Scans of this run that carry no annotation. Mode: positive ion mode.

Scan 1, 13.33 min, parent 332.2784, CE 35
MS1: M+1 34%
240.002	101
253.245	64
253.903	89
254.979	47
256.287	49
257.938	71
271.967	81
287.158	204
289.963	136
290.854	103
296.243	80
297.060	79
313.909	999
314.816	176

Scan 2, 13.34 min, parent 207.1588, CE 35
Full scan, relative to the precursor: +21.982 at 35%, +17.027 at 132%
88.987	200
133.027	600
145.051	270
151.090	999
189.115	125
191.003	58

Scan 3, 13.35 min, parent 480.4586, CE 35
339.045	268
359.885	306
382.187	313
388.141	398
390.005	380
432.155	290
434.238	681
438.936	313
461.766	999
463.338	247
472.556	314

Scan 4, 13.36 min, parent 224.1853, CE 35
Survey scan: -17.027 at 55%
177.912	88
182.862	739
200.854	45
207.092	999
208.062	319

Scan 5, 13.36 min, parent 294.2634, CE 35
249.015	999
275.983	52

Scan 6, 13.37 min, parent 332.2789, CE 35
141.137	87
213.223	78
223.101	75
255.996	102
271.967	124
276.764	78
286.188	169
287.994	89
290.858	345
296.713	72
304.036	92
313.913	999
314.719	263
315.974	62

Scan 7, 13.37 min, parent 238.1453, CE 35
131.144	219
165.961	295
167.076	972
168.043	654
175.100	257
189.837	522
192.985	999
196.006	215
196.778	386
207.153	189
207.822	457
209.909	162
214.945	164
220.040	521

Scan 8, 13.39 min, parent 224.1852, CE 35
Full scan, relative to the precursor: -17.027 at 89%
178.017	77
182.812	774
205.955	86
207.105	999
208.058	382

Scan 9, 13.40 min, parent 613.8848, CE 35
266.996	841
355.340	477
538.027	427
577.604	243
595.829	999

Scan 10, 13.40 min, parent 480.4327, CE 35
349.043	548
359.360	524
402.393	680
443.746	327
460.043	254
460.964	648
461.861	999

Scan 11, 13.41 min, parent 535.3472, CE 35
264.953	45
267.093	76
281.053	478
519.369	999

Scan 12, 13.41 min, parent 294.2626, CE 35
248.953	999
252.762	50
275.911	46

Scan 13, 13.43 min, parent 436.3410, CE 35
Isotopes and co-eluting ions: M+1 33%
390.942	999

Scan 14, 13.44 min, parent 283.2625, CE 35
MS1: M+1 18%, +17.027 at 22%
94.980	209
96.919	71
109.058	204
121.030	92
135.110	225
149.057	149
151.199	84
163.141	93
165.066	55
177.152	65
241.048	107
247.285	477
265.199	999
267.084	113

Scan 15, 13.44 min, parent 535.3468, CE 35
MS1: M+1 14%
267.102	190
281.145	313
298.831	64
519.279	999

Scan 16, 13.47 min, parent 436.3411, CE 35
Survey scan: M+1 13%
149.028	61
390.459	188
391.146	999

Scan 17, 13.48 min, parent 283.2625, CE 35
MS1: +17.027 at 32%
94.996	174
109.030	125
120.961	65
135.083	166
137.103	87
149.154	103
151.118	66
163.104	62
169.131	54
191.006	80
241.121	149
247.298	485
265.195	999
267.124	140

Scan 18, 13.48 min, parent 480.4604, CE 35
350.204	225
361.874	214
388.214	785
388.987	351
424.657	270
433.953	457
443.668	154
463.273	165
470.895	999

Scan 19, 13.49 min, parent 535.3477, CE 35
265.153	55
267.162	158
281.089	504
519.346	999

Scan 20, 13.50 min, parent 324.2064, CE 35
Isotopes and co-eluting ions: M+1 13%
268.135	999
278.934	62

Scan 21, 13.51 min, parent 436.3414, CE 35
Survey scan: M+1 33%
148.860	50
390.962	999

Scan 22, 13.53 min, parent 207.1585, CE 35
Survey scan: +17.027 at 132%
88.942	216
133.067	452
145.045	309
151.051	999
189.127	150
191.031	46

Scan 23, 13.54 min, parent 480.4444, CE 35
267.194	268
376.356	999
421.027	690
433.463	206
437.713	212
439.138	436
443.956	308
445.060	186
449.980	268
461.726	637
464.314	349

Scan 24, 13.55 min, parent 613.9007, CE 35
269.107	493
297.961	197
500.063	701
595.505	999

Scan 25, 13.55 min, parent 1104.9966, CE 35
972.748	999

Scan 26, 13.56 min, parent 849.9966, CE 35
639.389	620
751.838	377
808.684	644
832.444	999

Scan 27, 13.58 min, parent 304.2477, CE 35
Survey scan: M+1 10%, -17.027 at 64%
111.027	121
168.927	124
199.079	723
218.935	71
243.986	156
245.118	317
262.851	999
263.858	197
269.222	108
275.966	87
280.882	125
282.049	119
283.289	135
285.921	436

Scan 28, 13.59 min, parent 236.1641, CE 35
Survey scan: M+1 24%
151.069	88
166.020	999

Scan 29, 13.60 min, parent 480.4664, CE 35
191.090	377
334.802	497
418.948	207
420.806	171
438.818	469
443.541	905
461.831	773
462.802	999
467.679	593

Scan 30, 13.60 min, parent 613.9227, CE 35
613.044	999

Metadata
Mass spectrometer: LTQ-FT (Thermo Fisher Scientific)
Sample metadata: blank or medium control
Dataset: LC-MS analysis of parsley
